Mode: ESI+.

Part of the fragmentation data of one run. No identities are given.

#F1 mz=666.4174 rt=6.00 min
89.066:92 113.062:81 155.098:92 168.109:100 173.109:97 199.124:86 227.208:111 261.718:95 272.157:100 317.153:78 584.271:92 663.406:117 664.433:173 666.422:999

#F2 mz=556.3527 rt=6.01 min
87.046:49 99.117:42 124.082:45 177.113:79 221.138:67 326.126:43 400.761:55 484.274:43 545.359:50 553.355:59 553.842:45 554.347:48 554.667:122 556.349:999

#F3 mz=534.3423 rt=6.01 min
85.100:83 89.070:54 115.040:56 120.077:68 133.082:64 219.093:58 225.097:70 305.104:56 358.016:54 395.142:54 443.765:77 451.394:64 531.331:111 534.342:999

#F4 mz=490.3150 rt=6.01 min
102.067:87 133.084:104 193.082:77 205.042:82 258.056:85 328.958:77 333.186:75 343.145:70 375.261:75 383.176:77 420.134:70 445.313:89 470.921:77 490.312:999

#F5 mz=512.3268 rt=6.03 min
89.048:100 133.085:151 177.099:133 177.117:157 240.983:142 316.209:94 327.315:124 385.175:91 386.202:115 417.243:91 480.114:154 501.346:91 509.314:296 512.329:999

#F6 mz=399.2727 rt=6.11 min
115.963:34 133.968:57 143.002:25 176.885:21 213.082:28 225.966:24 282.279:113 295.013:30 323.326:22 339.232:23 349.226:26 356.278:25 377.003:35 399.274:999

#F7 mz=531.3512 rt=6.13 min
110.106:35 133.079:37 199.139:43 272.170:30 378.345:34 401.251:29 429.296:37 518.976:33 527.994:33 529.163:41 529.331:30 529.371:55 529.421:35 531.353:999

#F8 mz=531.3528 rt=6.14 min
133.083:39 207.062:26 225.078:30 311.219:37 330.086:30 333.202:30 386.183:41 387.221:38 388.248:46 497.082:28 521.733:27 529.323:66 529.375:58 531.350:999

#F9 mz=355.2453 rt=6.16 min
82.943:63 90.975:76 115.077:43 137.139:48 178.989:43 188.948:58 245.153:58 279.231:76 309.145:53 331.304:106 337.237:86 350.187:43 353.234:58 355.245:999

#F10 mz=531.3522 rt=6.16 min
87.042:69 133.082:123 166.098:77 177.113:66 210.125:62 369.224:66 378.219:62 385.184:83 500.101:77 528.330:67 529.319:96 529.379:177 529.823:62 531.352:999

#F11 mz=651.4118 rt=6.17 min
89.059:58 133.098:65 184.076:58 214.017:71 265.165:60 363.115:67 560.333:102 582.582:60 626.197:65 648.420:71 648.880:69 648.922:71 649.453:526 651.413:999

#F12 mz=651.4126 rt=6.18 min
89.058:96 155.100:102 168.112:62 210.113:111 221.135:73 227.141:64 243.157:91 276.155:76 383.046:67 640.425:73 648.402:116 648.942:124 649.439:323 651.413:999

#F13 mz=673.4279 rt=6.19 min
89.056:67 102.068:95 133.086:48 146.089:75 177.107:57 221.141:51 224.962:53 383.154:47 391.238:53 658.198:59 670.399:48 670.926:83 671.418:76 673.423:999

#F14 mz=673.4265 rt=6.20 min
84.090:35 89.059:68 133.084:35 190.120:35 233.084:28 243.147:62 265.165:50 374.877:31 522.100:32 567.122:29 670.417:65 670.938:36 671.447:57 673.427:999

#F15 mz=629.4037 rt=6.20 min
87.039:38 89.059:65 117.094:42 176.858:39 177.117:94 221.136:42 426.153:42 539.217:41 593.374:34 626.385:59 626.862:53 626.918:70 627.429:139 629.399:999

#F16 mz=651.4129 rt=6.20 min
85.099:64 133.084:55 243.155:51 271.266:54 320.974:44 353.211:46 353.277:39 374.783:46 541.823:40 567.284:41 648.391:64 648.936:62 649.445:224 651.407:999

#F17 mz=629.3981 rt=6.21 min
177.109:41 199.126:28 207.059:27 223.113:25 243.155:48 265.166:27 295.084:23 337.108:28 358.079:22 389.687:25 626.391:28 626.919:30 627.417:93 629.397:999

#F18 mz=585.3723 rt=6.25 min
89.057:25 124.082:20 133.087:92 155.099:27 177.114:51 199.128:29 221.143:30 243.148:19 574.881:20 582.364:48 582.870:26 582.910:21 583.360:38 585.374:999

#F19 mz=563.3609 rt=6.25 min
89.059:69 127.144:19 133.085:75 177.113:77 221.140:54 251.079:20 265.169:22 461.947:22 525.291:21 538.352:19 560.350:39 560.843:37 561.389:68 563.358:999

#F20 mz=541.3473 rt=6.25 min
85.100:26 89.062:44 90.067:24 124.082:22 133.082:31 155.109:26 177.116:57 221.139:44 279.714:26 538.338:52 538.835:76 539.356:38 539.428:22 541.346:999

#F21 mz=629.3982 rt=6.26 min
89.062:45 133.084:51 177.113:90 251.198:30 254.140:44 257.193:27 265.164:36 563.418:25 602.859:25 618.400:57 626.389:38 626.894:66 627.419:59 629.401:999

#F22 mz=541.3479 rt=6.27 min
89.058:50 113.135:28 133.084:33 139.056:21 155.099:28 177.111:71 199.129:34 298.163:23 530.861:30 538.332:115 538.850:37 539.369:54 539.409:29 541.344:999

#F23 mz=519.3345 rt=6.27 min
89.058:62 155.100:60 177.111:62 199.126:47 232.137:25 269.048:32 323.230:53 474.177:27 500.968:32 516.320:26 516.821:94 517.318:27 517.366:79 519.331:999

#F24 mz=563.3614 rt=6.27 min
80.052:29 89.058:56 133.087:113 155.100:58 177.112:112 221.134:31 550.043:24 560.267:25 560.345:40 560.846:29 561.308:27 561.357:40 561.398:60 563.360:999

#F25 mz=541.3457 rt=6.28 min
85.100:22 89.060:43 133.087:84 177.112:61 199.127:21 221.139:21 232.130:28 254.151:26 527.318:27 530.356:25 538.331:55 538.842:60 539.355:48 541.347:999

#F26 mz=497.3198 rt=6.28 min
89.060:86 99.117:52 133.088:57 155.101:35 177.113:38 184.076:46 277.073:37 375.181:35 400.226:36 479.357:42 486.323:68 494.307:62 494.814:70 497.318:999

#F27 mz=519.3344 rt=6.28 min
89.058:32 99.117:24 113.130:24 124.081:32 133.085:72 166.087:35 199.131:37 319.079:26 417.240:24 481.359:28 516.326:66 516.833:43 517.364:67 519.332:999

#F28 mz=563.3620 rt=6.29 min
99.116:39 133.086:75 146.098:24 177.113:67 188.099:24 208.132:21 265.166:27 309.193:22 505.698:22 552.365:31 560.341:36 560.868:28 561.395:46 563.358:999

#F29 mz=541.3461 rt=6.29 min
89.058:46 133.086:63 143.083:18 155.096:29 177.113:57 221.145:19 251.077:18 265.179:21 301.203:20 327.074:19 367.247:19 538.346:53 538.844:56 541.348:999

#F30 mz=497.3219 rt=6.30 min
89.061:40 117.090:33 121.010:28 133.087:81 144.073:25 177.109:25 202.097:29 270.146:39 275.188:31 411.169:40 494.304:68 494.807:29 495.339:71 497.320:999

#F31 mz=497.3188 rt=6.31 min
89.059:90 99.119:18 113.136:19 133.085:108 144.074:22 155.098:19 177.112:22 221.137:29 472.804:21 486.358:17 494.307:61 494.808:39 495.339:27 497.320:999

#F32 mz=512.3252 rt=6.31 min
89.058:89 90.064:31 133.079:115 166.090:65 177.116:60 232.126:60 310.301:46 365.240:42 399.211:32 465.242:34 475.315:62 509.336:57 509.811:40 512.324:999

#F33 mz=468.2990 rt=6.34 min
133.085:62 138.052:18 177.111:35 178.119:30 225.074:19 369.215:20 397.200:19 422.344:21 424.042:21 465.294:77 465.417:31 465.788:64 466.310:48 468.298:999

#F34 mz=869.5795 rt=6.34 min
144.081:18 184.070:14 344.873:12 373.192:13 403.132:20 407.326:22 445.149:15 598.909:11 621.095:13 695.377:15 720.481:12 865.378:13 865.671:13 869.581:999

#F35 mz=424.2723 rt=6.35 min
89.057:66 109.099:23 111.072:49 124.080:29 127.112:26 133.083:60 155.105:33 161.061:28 177.109:49 189.048:29 213.225:30 421.773:84 422.771:29 424.274:999

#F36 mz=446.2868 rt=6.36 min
89.060:49 102.067:29 133.085:59 175.104:25 177.114:30 213.229:27 263.108:36 351.197:29 418.850:29 435.292:37 443.336:112 444.340:173 444.767:30 446.286:999

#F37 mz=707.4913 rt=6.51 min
341.263:12 707.492:999

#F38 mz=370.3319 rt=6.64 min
88.076:187 89.064:32 106.087:555 107.082:37 121.104:43 204.022:29 227.149:33 283.275:50 309.278:77 327.303:81 330.024:29 339.000:50 352.316:67 370.334:999

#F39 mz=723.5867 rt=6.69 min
353.354:40 355.283:999 356.286:245 357.295:48 721.509:145

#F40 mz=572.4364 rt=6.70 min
371.227:51 379.282:56 388.285:999 388.788:819 389.288:140 389.792:67 391.291:42 407.265:102 408.798:50 425.277:44 553.436:75 570.462:157 570.879:47 572.437:665

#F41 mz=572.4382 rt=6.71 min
231.145:48 379.273:40 388.286:999 388.788:360 389.281:76 407.253:76 408.792:42 425.271:48 553.433:58 570.464:60 572.439:260

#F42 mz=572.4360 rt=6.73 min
204.026:53 363.236:51 388.285:999 388.789:180 389.289:298 407.258:78 425.274:75 537.842:54 553.434:111 554.434:70 570.368:134 570.455:203 570.870:53 572.438:650

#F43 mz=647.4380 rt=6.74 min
141.069:80 201.129:83 270.322:137 335.206:88 391.286:196 392.292:151 480.096:83 636.475:100 643.977:114 644.023:102 645.016:97 645.404:97 645.482:83 647.429:999

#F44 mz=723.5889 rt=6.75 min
171.116:48 189.126:57 355.284:999 356.282:245 357.287:57 391.288:115 407.476:44 721.500:100

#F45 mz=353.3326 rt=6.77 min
77.005:634 145.109:384 169.039:442 285.186:538 303.176:538 309.326:806 310.321:557 331.307:864 332.308:403 332.671:614 341.700:692 350.212:653 351.214:999 351.250:461

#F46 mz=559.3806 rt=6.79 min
85.070:70 109.112:53 166.980:49 196.866:46 238.130:67 245.070:56 469.295:51 483.569:46 517.506:86 534.023:51 543.846:70 555.346:60 557.017:51 559.377:999

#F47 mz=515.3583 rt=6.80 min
87.043:40 99.990:46 147.117:52 181.044:47 201.166:46 206.158:66 229.107:41 230.112:54 350.744:40 352.664:55 413.406:44 425.267:60 434.749:40 515.356:999

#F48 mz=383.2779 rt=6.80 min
119.087:42 130.047:46 185.015:61 203.024:105 211.028:42 271.165:33 280.833:44 283.277:33 285.171:38 339.264:38 363.178:33 364.676:67 383.277:999

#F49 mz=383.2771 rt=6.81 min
113.068:61 129.067:51 166.045:54 212.980:75 294.925:63 298.100:51 303.876:65 307.269:161 309.140:51 320.093:51 355.226:58 363.313:72 370.023:61 383.280:999

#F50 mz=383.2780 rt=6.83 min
83.055:109 116.998:82 136.084:49 142.995:56 143.074:65 293.133:72 317.080:58 323.234:77 323.927:47 345.199:42 364.274:72 365.206:49 381.256:47 383.274:999

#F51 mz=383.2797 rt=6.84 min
102.095:101 143.084:59 166.166:88 181.040:77 203.019:67 233.199:64 245.938:67 254.951:96 282.122:67 329.217:61 363.294:61 367.299:64 381.380:69 383.280:999

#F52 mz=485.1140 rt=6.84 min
95.087:263 245.118:252 254.125:273 268.160:231 313.131:368 330.080:347 377.207:231 395.121:231 405.317:252 469.246:263 478.117:337 482.312:778 482.795:252 485.110:999

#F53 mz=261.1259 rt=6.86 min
132.989:999 211.003:640 248.167:999

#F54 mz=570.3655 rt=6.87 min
133.088:64 167.088:74 189.114:67 212.968:69 225.045:64 277.974:104 319.180:59 425.164:59 495.233:79 509.346:62 526.038:89 547.302:62 549.313:72 570.367:999

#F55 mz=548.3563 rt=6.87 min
133.090:57 166.092:53 177.114:109 183.997:57 190.124:47 213.162:51 238.086:51 377.124:42 393.349:82 499.100:62 545.397:226 546.366:60 546.412:133 548.353:999

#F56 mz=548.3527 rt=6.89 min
133.085:72 163.127:78 168.100:59 193.015:81 232.131:78 320.068:59 374.268:64 405.804:64 411.699:62 420.233:67 545.391:408 546.355:102 546.406:338 548.353:999

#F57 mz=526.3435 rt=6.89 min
97.103:49 133.088:62 155.100:55 165.119:49 177.106:46 191.179:44 210.115:58 236.133:62 310.308:66 366.097:53 404.126:49 481.252:49 515.324:58 526.340:999

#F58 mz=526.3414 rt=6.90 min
158.103:38 193.197:39 203.043:38 209.119:38 281.016:36 334.941:36 371.374:39 405.205:38 505.364:32 515.856:34 519.999:47 523.853:85 524.681:31 526.338:999

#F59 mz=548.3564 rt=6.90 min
177.113:49 188.104:92 202.983:42 219.121:47 393.349:100 421.305:44 465.234:42 495.385:55 537.871:52 545.342:64 545.409:179 546.393:80 546.634:50 548.352:999

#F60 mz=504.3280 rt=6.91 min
87.041:21 89.059:38 133.088:21 140.152:30 177.111:29 221.139:31 282.268:19 285.164:24 298.166:32 395.740:22 493.336:21 501.341:84 502.374:35 504.328:999

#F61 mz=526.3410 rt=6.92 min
85.097:43 89.056:47 111.075:47 127.043:35 133.089:65 155.181:30 188.100:41 198.228:30 240.178:29 254.136:35 453.256:31 489.029:29 523.371:40 526.341:999

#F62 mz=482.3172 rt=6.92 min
80.054:70 89.061:68 130.097:37 133.085:51 144.078:34 155.101:40 210.137:42 243.159:38 283.167:37 437.341:40 443.303:35 479.311:42 480.423:39 482.313:999

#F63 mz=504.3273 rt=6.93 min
145.076:50 155.097:99 197.221:57 251.078:39 286.224:58 309.191:41 314.321:41 493.832:50 501.350:143 501.419:54 501.830:107 502.330:52 502.380:58 504.324:999

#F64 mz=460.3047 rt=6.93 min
89.061:32 102.062:44 130.088:34 133.087:60 154.971:35 161.040:43 199.125:32 207.212:32 244.914:38 302.076:38 335.255:36 408.334:34 458.349:64 460.302:999

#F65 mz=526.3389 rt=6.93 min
89.057:90 113.070:161 133.084:218 177.113:90 178.116:96 221.143:112 270.320:96 271.170:112 287.123:96 344.985:103 420.203:90 491.494:90 523.335:129 526.341:999

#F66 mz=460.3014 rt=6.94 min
89.063:35 133.084:75 135.103:16 155.098:22 177.108:29 188.102:21 221.223:22 351.203:24 383.271:17 449.307:28 457.298:70 457.347:30 457.794:44 460.301:999

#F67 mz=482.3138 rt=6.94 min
89.060:47 102.067:26 177.125:26 188.102:31 221.130:44 254.139:26 288.991:29 302.792:27 422.389:27 451.794:33 479.240:27 479.302:43 479.359:30 482.315:999

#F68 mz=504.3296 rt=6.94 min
89.058:104 156.093:64 175.102:76 221.132:56 234.041:60 239.149:86 254.153:108 432.337:54 465.333:58 494.340:62 501.286:60 501.365:134 502.373:68 504.327:999

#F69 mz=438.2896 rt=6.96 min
80.054:35 85.111:26 89.059:93 133.085:71 155.102:24 179.193:32 191.186:43 254.146:31 377.026:28 412.047:30 427.285:26 435.794:47 436.777:34 438.290:999

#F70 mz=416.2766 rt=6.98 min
89.059:131 102.978:48 113.131:44 133.072:66 155.102:141 177.113:65 199.128:82 285.262:48 346.127:55 392.226:46 397.391:55 411.325:46 413.771:116 416.276:999

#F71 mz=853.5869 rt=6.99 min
145.065:10 307.242:10 350.310:10 367.167:12 374.375:12 413.785:13 416.772:12 429.178:11 443.263:9 808.166:11 831.517:12 850.501:10 851.612:12 853.586:999

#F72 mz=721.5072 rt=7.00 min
719.412:7 721.508:999

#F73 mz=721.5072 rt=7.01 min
721.507:999

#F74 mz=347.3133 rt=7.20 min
85.100:60 89.057:152 90.046:86 90.060:95 99.119:76 133.087:355 141.167:130 151.096:999 199.064:98 241.216:60 242.036:63 243.937:60 287.245:98 336.937:63

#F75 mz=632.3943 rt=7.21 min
99.114:91 124.081:83 210.124:91 298.171:91 309.231:113 331.166:89 625.046:111 625.421:80 628.915:94 629.412:133 630.059:138 630.401:166 630.723:125 632.394:999

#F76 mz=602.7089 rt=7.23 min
80.054:32 89.058:85 97.100:32 133.086:41 164.102:32 168.104:28 188.108:53 204.973:35 409.259:33 546.511:32 595.721:68 600.425:42 601.058:46 602.706:999

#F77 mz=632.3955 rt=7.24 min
129.109:75 144.077:89 166.083:81 188.107:78 309.844:75 357.674:73 375.203:78 498.606:73 506.857:89 588.040:100 596.046:92 629.412:124 630.399:105 632.395:999

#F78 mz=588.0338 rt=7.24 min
89.057:47 144.074:33 177.112:37 184.886:30 188.103:38 232.138:57 254.138:38 298.176:34 353.208:31 361.915:31 558.027:34 569.322:39 586.359:53 588.033:999

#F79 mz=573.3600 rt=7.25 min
89.060:99 117.089:63 129.073:97 133.088:204 166.091:63 168.114:64 188.108:58 235.171:57 302.184:64 531.358:60 545.842:49 566.703:68 571.355:86 573.356:999

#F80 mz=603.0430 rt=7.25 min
89.057:93 144.075:82 173.094:84 177.120:93 202.118:70 212.132:66 394.164:84 413.284:62 530.952:66 547.029:62 595.731:64 601.096:86 601.371:95 603.043:999

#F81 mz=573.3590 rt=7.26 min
89.058:28 107.061:26 133.086:92 168.106:40 177.107:35 178.114:27 188.102:35 210.116:48 232.142:27 254.144:37 338.854:25 566.704:31 571.347:48 573.358:999

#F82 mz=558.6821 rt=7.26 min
102.070:58 111.123:42 133.084:66 138.034:52 175.095:62 177.114:167 188.103:52 257.815:66 334.195:50 366.276:48 526.657:64 552.353:44 556.693:84 558.680:999

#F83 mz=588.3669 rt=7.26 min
89.060:66 133.087:109 144.080:51 161.116:43 175.096:52 188.103:48 278.215:49 398.930:49 555.257:55 558.006:58 559.024:100 578.841:66 586.382:82 588.364:999

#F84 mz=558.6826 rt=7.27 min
89.058:65 133.087:44 144.076:39 166.090:33 177.118:29 199.127:27 254.138:51 279.822:25 313.312:26 493.275:25 551.352:34 556.672:55 557.018:37 558.679:999

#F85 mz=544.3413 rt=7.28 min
89.060:77 133.083:181 166.092:51 177.111:87 188.103:71 212.133:56 221.141:57 232.129:60 254.139:59 265.136:57 322.745:53 375.196:53 542.333:54 544.338:999

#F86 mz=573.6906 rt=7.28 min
89.060:51 133.092:81 144.076:53 146.096:48 166.086:61 177.113:57 192.101:54 213.105:47 294.835:55 318.112:47 331.172:46 446.343:54 571.427:50 573.695:999

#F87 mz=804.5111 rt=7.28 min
89.057:52 109.061:47 177.116:58 243.156:47 283.258:45 370.327:44 721.612:45 772.027:45 800.615:54 801.498:73 802.053:70 802.534:47 802.585:59 804.511:999

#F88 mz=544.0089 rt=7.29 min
89.059:119 133.085:43 144.078:33 166.088:53 276.160:26 298.172:24 331.232:31 419.222:32 536.680:26 541.350:45 541.989:21 542.023:23 542.323:31 544.006:999

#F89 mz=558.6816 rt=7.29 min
95.044:41 124.082:42 189.042:45 203.180:36 221.140:39 272.832:63 276.160:42 369.108:37 501.357:42 548.081:36 555.380:40 556.672:49 556.985:39 558.681:999

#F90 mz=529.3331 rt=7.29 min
102.064:66 117.091:88 133.084:210 144.077:71 151.096:86 166.085:103 188.101:68 212.140:77 321.192:71 353.217:75 459.521:79 527.315:75 527.661:143 529.333:999

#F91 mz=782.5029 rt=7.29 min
89.060:45 113.131:23 133.085:55 221.137:42 254.152:31 283.260:74 333.263:39 419.321:26 555.004:24 779.471:24 779.985:39 780.025:91 780.517:42 782.498:999
